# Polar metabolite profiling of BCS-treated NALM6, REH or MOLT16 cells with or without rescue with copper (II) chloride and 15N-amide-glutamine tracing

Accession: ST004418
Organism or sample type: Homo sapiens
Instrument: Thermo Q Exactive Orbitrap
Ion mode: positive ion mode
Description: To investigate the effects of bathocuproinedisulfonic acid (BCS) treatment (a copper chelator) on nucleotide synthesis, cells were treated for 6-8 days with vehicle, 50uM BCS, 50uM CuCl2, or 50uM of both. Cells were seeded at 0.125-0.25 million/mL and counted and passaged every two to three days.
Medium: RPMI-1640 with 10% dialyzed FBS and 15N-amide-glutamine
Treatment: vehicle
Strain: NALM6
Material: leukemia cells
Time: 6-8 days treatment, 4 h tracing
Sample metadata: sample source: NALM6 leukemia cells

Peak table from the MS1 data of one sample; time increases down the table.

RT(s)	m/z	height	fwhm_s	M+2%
105	84.731	2.2e5	12	-
105	85.398	2.2e5	7	-
105	691.308	2.1e5	16	-
105	78.173	2.1e5	16	-
105	90.290	1.7e5	26	-
105	92.509	1.7e5	20	-
105	88.289	1.6e5	25	-
105	662.570	1.6e5	15	-
105	774.536	1.5e5	15	-
105	92.733	1.3e5	15	-
105	167.034	1.3e5	16	-
105	756.582	1.3e5	22	-
105	584.524	1.2e5	9	-
105	83.067	1.2e5	9	-
105	85.505	1.1e5	10	-
105	765.555	1.1e5	22	-
106	86.951	5.8e5	23	-
106	818.602	5.1e5	18	-
106	742.571	4.7e5	25	-
106	338.340	4.5e5	34	-
106	81.505	4.3e5	20	-
106	742.534	4.2e5	35	-
106	778.567	3.9e5	37	-
106	457.303	3.6e5	19	-
106	716.519	3.4e5	28	-
106	84.396	3.3e5	15	-
106	664.456	3.2e5	25	-
106	612.552	3.2e5	25	-
106	449.336	3.1e5	12	-
106	822.596	3.0e5	28	-
106	82.955	2.3e5	34	-
106	824.647	2.2e5	25	-
106	730.569	2.2e5	31	-
106	613.555	2.0e5	13	-
106	87.287	2.0e5	29	-
106	787.659	1.9e5	37	-
106	79.841	1.9e5	7	-
106	89.618	1.8e5	22	-
106	824.611	1.8e5	28	-
106	721.553	1.8e5	26	-
106	520.509	1.8e5	10	-
106	740.555	1.7e5	31	-
106	572.487	1.7e5	13	-
106	342.189	1.6e5	22	-
106	82.951	1.6e5	28	-
106	879.569	1.5e5	13	-
106	89.840	1.4e5	26	-
106	532.385	1.4e5	15	-
106	604.405	1.2e5	16	-
106	81.729	1.1e5	10	-
106	708.483	1.0e5	9	-
106	497.456	9.6e4	9	-
107	443.039	6.6e5	16	-
107	794.563	6.0e5	35	-
107	820.617	5.8e5	29	-
107	256.850	4.4e5	15	-
107	780.583	3.6e5	18	-
107	446.991	3.0e5	17	-
107	420.318	2.9e5	26	-
107	444.031	2.9e5	15	-
107	105.033	2.4e5	6	-
107	85.394	2.3e5	13	-
107	681.520	1.9e5	23	-
107	786.669	1.8e5	20	-
107	392.253	1.4e5	16	-
107	678.501	1.4e5	13	-
107	728.554	1.3e5	26	-
107	738.539	1.3e5	25	-
107	476.357	1.2e5	9	-
107	84.061	1.0e5	9	-
107	88.512	9.9e4	9	-
107	92.285	9.5e4	12	-
109	753.554	6.2e5	43	-
109	774.629	5.5e5	29	-
109	754.530	4.9e5	32	-
109	797.582	4.5e5	20	-
109	352.319	3.7e5	32	-
109	804.549	3.7e5	25	-
109	352.159	3.5e5	15	-
109	692.553	3.4e5	40	-
109	336.325	3.2e5	31	-
109	811.663	3.1e5	37	-
109	401.340	2.9e5	20	-
109	476.004	2.4e5	22	-
109	799.598	2.3e5	32	-
109	209.117	2.3e5	18	-
109	81.393	2.2e5	38	-
109	81.618	2.2e5	12	-
109	369.237	2.1e5	15	-
109	85.398	2.0e5	22	-
109	84.283	1.7e5	32	-
109	816.639	1.7e5	32	-
109	308.278	1.6e5	23	-
109	778.531	1.4e5	20	-
109	765.519	1.4e5	12	-
109	818.566	1.3e5	7	-
109	810.674	1.2e5	13	-
109	85.174	1.2e5	10	-
109	81.170	1.1e5	17	-
110	862.621	4.7e5	29	-
110	720.548	3.7e5	31	-
110	689.553	2.8e5	32	-
110	760.650	2.4e5	38	-
110	708.540	2.4e5	25	-
110	293.174	2.2e5	22	-
110	369.350	2.1e5	29	-
110	466.174	1.7e5	17	-
110	312.325	1.6e5	16	-
110	690.501	1.5e5	38	-
110	676.448	1.3e5	7	-
112	793.551	3.2e5	35	-
112	690.537	2.6e5	29	-
112	243.684	2.3e5	20	-
112	820.580	1.8e5	22	-
112	729.587	1.7e5	37	-
112	852.550	1.4e5	18	-
112	354.335	1.3e5	53	-
112	277.179	1.3e5	19	-
112	462.966	1.3e5	7	-
112	385.774	1.2e5	17	-
112	205.086	1.2e5	186	-
113	680.516	4.7e5	19	-
113	327.007	4.3e5	20	-
113	470.068	3.9e5	23	-
113	78.174	3.7e5	34	-
113	295.189	3.1e5	15	-
113	731.602	3.0e5	34	-
113	406.998	2.9e5	16	-
113	732.578	2.8e5	32	-
113	705.523	2.5e5	26	-
113	209.154	2.5e5	59	-
113	221.117	2.4e5	15	-
113	650.437	2.4e5	19	-
113	184.070	2.3e5	40	-
113	255.122	2.0e5	16	-
113	125.000	2.0e5	22	-
113	576.409	1.8e5	13	-
113	421.317	1.6e5	13	-
113	331.001	1.5e5	26	-
113	193.122	1.5e5	51	-
113	639.572	1.4e5	20	-
113	425.010	1.3e5	13	-
113	445.232	1.3e5	12	-
113	502.041	1.2e5	7	-
113	237.184	1.2e5	23	-
113	717.587	1.2e5	15	-
113	802.624	1.1e5	9	-
113	71.086	1.1e5	13	-
113	367.334	1.1e5	10	-
115	329.004	5.1e5	19	-
115	360.179	3.8e5	26	-
115	675.537	3.7e5	32	-
115	785.646	2.2e5	28	-
115	237.112	1.9e5	18	-
115	205.159	1.9e5	31	-
115	449.349	1.8e5	22	-
115	299.160	1.7e5	13	-
115	78.286	1.6e5	35	-
115	291.252	1.3e5	12	-
115	485.358	1.3e5	22	-
115	648.626	1.3e5	57	-
116	243.182	6.3e5	20	-
116	813.678	6.2e5	51	-
116	118.065	5.0e5	34	-
116	343.152	4.5e5	26	-
116	105.033	3.7e5	28	-
116	384.294	2.3e5	19	-
116	404.205	1.8e5	23	-
116	277.200	1.7e5	7	-
116	764.552	1.7e5	41	-
116	269.210	1.5e5	19	-
116	253.179	1.5e5	7	-
116	362.758	1.3e5	16	-
116	294.226	1.1e5	10	-
116	269.174	1.1e5	24	-
116	251.200	1.1e5	9	-
118	387.179	2.4e5	23	-
118	137.082	2.1e5	16	-
118	501.115	1.4e5	15	-
118	227.200	1.2e5	10	-
118	267.194	1.1e5	10	-
118	328.108	1.0e5	96	-
119	522.356	5.4e5	24	-
119	333.151	4.6e5	22	-
119	90.177	1.9e5	31	-
119	269.137	1.8e5	15	-
119	676.541	1.7e5	26	-
119	195.138	1.6e5	35	-
119	200.165	1.5e5	29	-
119	200.184	1.4e5	9	-
119	255.158	1.4e5	21	-
119	223.169	1.3e5	15	-
119	101.060	1.2e5	43	-
119	487.099	9.3e4	12	-
121	309.226	3.2e5	23	-
121	706.585	2.6e5	37	-
121	373.174	1.9e5	41	-
121	544.341	1.6e5	25	-
121	181.122	1.4e5	40	-
121	272.185	1.3e5	29	-
121	133.101	1.1e5	65	-
121	213.149	8.5e4	18	-
122	128.118	2.8e5	9	-
122	378.986	2.7e5	18	-
122	497.343	2.4e5	22	-
122	211.169	2.2e5	56	-
122	266.075	2.2e5	24	-
122	167.107	1.6e5	56	-
122	254.211	1.1e5	29	-
122	508.376	9.0e4	10	-
124	357.086	2.8e5	19	-
124	217.107	2.1e5	31	-
124	91.054	1.5e5	64	-
124	138.103	1.4e5	13	-
124	247.087	1.3e5	136	-
124	482.323	1.3e5	19	-
124	356.013	1.2e5	13	-
125	251.185	4.6e5	32	-
125	393.158	2.4e5	47	-
125	352.131	2.1e5	13	-
125	211.097	2.1e5	32	-
125	520.333	2.0e5	16	-
125	123.080	1.9e5	69	-
125	295.210	1.9e5	38	-
125	564.357	1.6e5	15	-
125	114.037	1.5e5	13	-
125	272.221	1.4e5	37	-
125	250.062	1.3e5	19	-
125	258.205	8.9e4	16	-
126	358.366	1.9e5	56	-
126	815.691	1.8e5	65	-
126	473.082	1.5e5	19	-
128	476.306	2.7e5	15	-
128	192.138	1.7e5	41	-
128	155.107	1.3e5	62	-
128	312.114	1.3e5	191	-
128	235.169	8.8e4	16	-
129	198.185	4.0e5	28	-
129	309.125	3.6e5	19	-
129	242.175	1.5e5	75	-
129	227.164	1.5e5	19	-
129	371.325	1.3e5	12	-
129	153.091	1.1e5	108	-
129	288.289	1.0e5	27	-
129	345.226	9.4e4	10	-
129	506.257	7.7e4	7	-
131	229.199	4.0e5	61	-
131	432.279	3.3e5	18	-
131	348.063	2.9e5	18	-
131	216.195	2.5e5	28	-
131	302.242	2.3e5	19	-
131	193.159	2.2e5	50	-
131	180.175	2.1e5	22	-
131	283.078	1.1e5	140	-
131	266.172	1.1e5	16	-
131	199.170	9.6e4	24	-
131	203.062	9.5e4	19	-
131	177.128	7.1e4	10	-
132	343.294	2.7e5	24	-
132	208.170	1.9e5	37	-
132	181.159	1.4e5	32	-
134	388.253	3.4e5	19	-
134	237.169	1.5e5	28	-
134	236.047	1.3e5	15	-
134	448.232	9.6e4	28	-
134	173.133	8.5e4	13	-
135	344.226	4.3e5	16	-
135	193.144	2.8e5	30	-
135	175.148	1.6e5	41	-
135	327.200	1.1e5	9	-
135	290.268	8.7e4	51	-
135	280.099	7.4e4	19	-
137	212.165	6.8e5	18	-
137	214.180	3.8e5	41	-
137	230.175	3.0e5	18	-
137	297.133	1.4e5	124	-
137	300.288	1.3e5	37	-
137	286.248	9.5e4	74	-
137	184.170	8.8e4	21	-
137	702.535	8.3e4	31	-
137	115.075	7.6e4	13	-
138	157.136	3.9e5	27	-
138	140.082	2.8e5	10	-
138	183.102	1.5e5	46	-
138	219.057	1.3e5	127	-
138	516.009	1.3e5	12	-
138	113.071	8.6e4	9	-
138	179.093	8.1e4	12	-
138	126.066	7.7e4	27	-
140	98.071	5.5e5	4	-
140	300.200	5.1e5	22	-
140	283.174	4.6e5	18	-
140	149.082	1.1e5	9	-
140	156.081	1.0e5	13	-
140	151.112	7.8e4	13	-
140	123.117	6.5e4	25	-
141	222.031	3.7e5	15	-
141	427.094	1.7e5	10	-
141	174.149	1.2e5	22	-
141	135.102	9.4e4	49	-
141	774.534	7.6e4	9	-
141	536.166	7.3e4	10	-
143	147.081	6.8e4	27	-
144	256.175	6.0e5	16	-
144	445.051	5.3e5	9	-
144	238.082	4.5e5	24	-
144	196.097	3.6e5	24	-
144	198.149	3.1e5	10	-
144	180.102	2.3e5	36	-
144	365.007	1.9e5	7	-
144	317.194	1.8e5	7	-
144	302.195	1.7e5	12	-
144	334.221	1.5e5	7	-
144	216.159	1.4e5	12	-
144	164.143	1.4e5	65	-
144	136.076	1.4e5	25	-
144	137.060	1.3e5	25	-
144	299.184	1.3e5	9	-
144	224.028	1.2e5	16	-
144	128.107	1.1e5	122	-
144	221.170	9.6e4	16	-
144	331.001	8.6e4	12	-
144	227.128	7.1e4	33	-
146	336.063	1.1e5	7	-
146	339.288	7.4e4	9	-
147	195.077	6.3e5	10	-
147	528.180	2.0e5	7	-
147	212.149	1.5e5	39	-
147	133.086	1.5e5	40	-
147	177.112	1.1e5	22	-
147	822.595	7.5e4	12	-
149	312.125	7.4e4	9	-
150	160.076	9.0e4	19	-
150	816.639	8.3e4	39	-
150	219.174	6.7e4	15	-
152	98.071	5.2e5	13	-
152	121.076	2.7e5	25	-
152	844.646	8.4e4	15	-
153	182.093	1.0e5	45	-
153	154.098	7.3e4	13	-
153	130.123	7.2e4	45	-
155	208.016	2.3e5	16	-
155	369.350	8.5e4	24	-
155	227.175	7.4e4	21	-
156	125.090	1.1e5	13	-
156	156.138	1.1e5	61	-
156	305.249	1.0e5	24	-
156	760.634	8.3e4	16	-
156	139.076	7.7e4	27	-
156	228.159	7.2e4	21	-
158	84.285	1.5e5	33	-
159	126.103	3.5e5	10	-
159	138.091	1.8e5	51	-
159	138.103	8.6e4	13	-
159	175.123	6.3e4	9	-
161	294.053	4.5e5	18	-
161	366.073	2.4e5	24	-
161	169.086	1.3e5	67	-
161	89.060	1.1e5	51	-
161	184.133	8.4e4	37	-
161	400.253	7.3e4	42	-
162	168.123	3.5e5	19	-
162	194.081	2.9e5	19	-
162	468.974	9.3e4	39	-
162	324.063	7.5e4	36	-
162	254.107	6.4e4	31	-
162	267.083	6.2e4	39	-
162	798.535	6.1e4	6	-
164	221.170	9.4e4	10	-
164	294.115	9.2e4	34	-
164	568.990	7.7e4	21	-
164	280.099	7.6e4	43	-
165	170.045	2.9e5	31	-
167	431.035	4.3e5	30	-
167	136.100	8.4e4	10	-
167	243.133	8.3e4	16	-
167	219.174	7.1e4	22	-
168	188.056	1.8e5	24	-
168	100.076	1.5e5	62	-
168	351.081	8.6e4	16	-
168	169.097	8.3e4	37	-
168	283.091	7.1e4	13	-
168	764.594	6.4e4	22	-
170	136.062	1.8e5	45	-
170	161.165	8.2e4	59	-
170	301.094	8.1e4	10	-
170	144.138	6.2e4	19	-
171	268.959	1.5e5	48	-
171	142.086	8.0e4	56	-
171	197.092	7.8e4	37	-
173	208.154	1.0e5	28	-
173	203.062	1.0e5	73	-
174	137.071	6.0e5	58	-
174	102.055	4.0e5	42	-
174	144.066	3.2e5	21	-
174	227.066	2.5e5	18	-
174	248.077	6.0e4	10	-
175	85.076	6.3e5	6	-
175	289.054	1.3e5	18	-
175	89.071	1.3e5	82	-
